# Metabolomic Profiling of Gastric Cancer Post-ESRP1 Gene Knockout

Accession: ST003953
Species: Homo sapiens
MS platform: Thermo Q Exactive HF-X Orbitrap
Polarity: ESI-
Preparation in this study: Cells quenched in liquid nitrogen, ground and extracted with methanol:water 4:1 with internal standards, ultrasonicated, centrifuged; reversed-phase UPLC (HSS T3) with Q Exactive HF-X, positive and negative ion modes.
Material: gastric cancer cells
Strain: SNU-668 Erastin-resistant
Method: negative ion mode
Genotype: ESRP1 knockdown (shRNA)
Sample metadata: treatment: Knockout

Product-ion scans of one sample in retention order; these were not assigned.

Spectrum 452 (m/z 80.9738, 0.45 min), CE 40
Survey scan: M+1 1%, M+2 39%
strong (>30%): 80.9622
medium (5-30%): 80.9161 80.9721

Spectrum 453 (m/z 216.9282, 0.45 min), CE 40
strong (>30%): 78.9580 96.9686 168.0425
medium (5-30%): 92.9269 96.9212 198.9172
weak (<5%): 73.0398

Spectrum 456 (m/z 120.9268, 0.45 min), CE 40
strong (>30%): 58.0613 78.9583 80.0220

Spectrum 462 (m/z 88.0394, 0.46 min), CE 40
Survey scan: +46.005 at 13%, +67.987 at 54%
strong (>30%): 88.0393
medium (5-30%): 71.0128
weak (<5%): 69.0391

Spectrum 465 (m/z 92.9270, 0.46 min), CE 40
strong (>30%): 92.9270
weak (<5%): 92.9483 93.0447

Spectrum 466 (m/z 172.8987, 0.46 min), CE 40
strong (>30%): 131.0816
medium (5-30%): 78.9580 96.9685
weak (<5%): 132.0850

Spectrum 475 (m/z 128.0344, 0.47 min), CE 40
strong (>30%): 128.0342
weak (<5%): 69.2578 80.1472 82.0285 100.0558

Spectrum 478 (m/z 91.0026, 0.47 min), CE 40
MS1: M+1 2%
strong (>30%): 56.7418 63.2208 70.1951 80.1534

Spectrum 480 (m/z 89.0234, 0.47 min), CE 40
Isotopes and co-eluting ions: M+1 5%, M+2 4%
strong (>30%): 89.0233
weak (<5%): 62.0389 71.0133

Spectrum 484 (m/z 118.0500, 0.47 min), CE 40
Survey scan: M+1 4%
strong (>30%): 72.0080 74.0236 118.0502
medium (5-30%): 61.9874

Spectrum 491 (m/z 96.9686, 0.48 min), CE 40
strong (>30%): 78.9580
medium (5-30%): 96.9689

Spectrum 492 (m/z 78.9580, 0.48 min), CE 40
strong (>30%): 78.9580
weak (<5%): 78.9800

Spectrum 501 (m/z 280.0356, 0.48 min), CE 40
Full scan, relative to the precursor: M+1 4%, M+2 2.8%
strong (>30%): 78.9580 96.9686
medium (5-30%): 146.0454

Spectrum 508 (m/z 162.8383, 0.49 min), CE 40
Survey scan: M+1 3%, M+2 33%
strong (>30%): 162.8383
medium (5-30%): 96.9689
weak (<5%): 56.0213 65.9182 74.0235 75.0075 78.9578 94.9235 104.0342

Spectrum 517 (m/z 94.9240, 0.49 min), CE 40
strong (>30%): 78.9579
medium (5-30%): 94.9239

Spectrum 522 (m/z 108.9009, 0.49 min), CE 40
strong (>30%): 78.9580 108.9012
medium (5-30%): 60.1166 68.0902

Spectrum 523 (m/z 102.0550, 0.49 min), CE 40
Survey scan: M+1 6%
strong (>30%): 72.0080 74.0236 102.0550
weak (<5%): 53.5361

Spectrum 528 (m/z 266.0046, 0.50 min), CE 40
strong (>30%): 92.9269 102.0548 128.0343 146.0448
medium (5-30%): 74.9895 78.9579 94.9243 95.0065 96.9685 134.0264 150.8855 176.0375 266.0017
weak (<5%): 60.9760 206.0509 208.8478

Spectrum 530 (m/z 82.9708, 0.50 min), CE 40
strong (>30%): 52.0774 59.9987 72.8967 74.0862 77.0459 80.0655

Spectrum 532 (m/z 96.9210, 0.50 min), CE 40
strong (>30%): 78.9580

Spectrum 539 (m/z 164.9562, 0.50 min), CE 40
strong (>30%): 78.9580 96.9688
medium (5-30%): 92.9272
weak (<5%): 88.0388 105.0176 131.0453

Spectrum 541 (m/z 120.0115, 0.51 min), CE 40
strong (>30%): 61.9872
medium (5-30%): 68.4017 94.0287

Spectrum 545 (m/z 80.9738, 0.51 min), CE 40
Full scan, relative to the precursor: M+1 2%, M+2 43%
strong (>30%): 53.7232

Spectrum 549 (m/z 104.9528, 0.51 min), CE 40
strong (>30%): 59.0130 72.9920 75.0075
medium (5-30%): 76.0099 77.0573

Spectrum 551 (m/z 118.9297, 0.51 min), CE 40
strong (>30%): 61.9870
medium (5-30%): 59.7271 91.9805 118.9263

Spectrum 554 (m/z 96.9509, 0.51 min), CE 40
strong (>30%): 78.9580

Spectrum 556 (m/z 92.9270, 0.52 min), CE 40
strong (>30%): 92.9270
weak (<5%): 80.0954

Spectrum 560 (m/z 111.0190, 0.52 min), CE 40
strong (>30%): 78.9578 111.0189

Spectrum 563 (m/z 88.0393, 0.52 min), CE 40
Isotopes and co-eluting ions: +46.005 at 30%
strong (>30%): 88.0392
medium (5-30%): 58.7044 71.0128
weak (<5%): 67.2292

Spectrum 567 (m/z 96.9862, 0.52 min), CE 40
strong (>30%): 78.9580
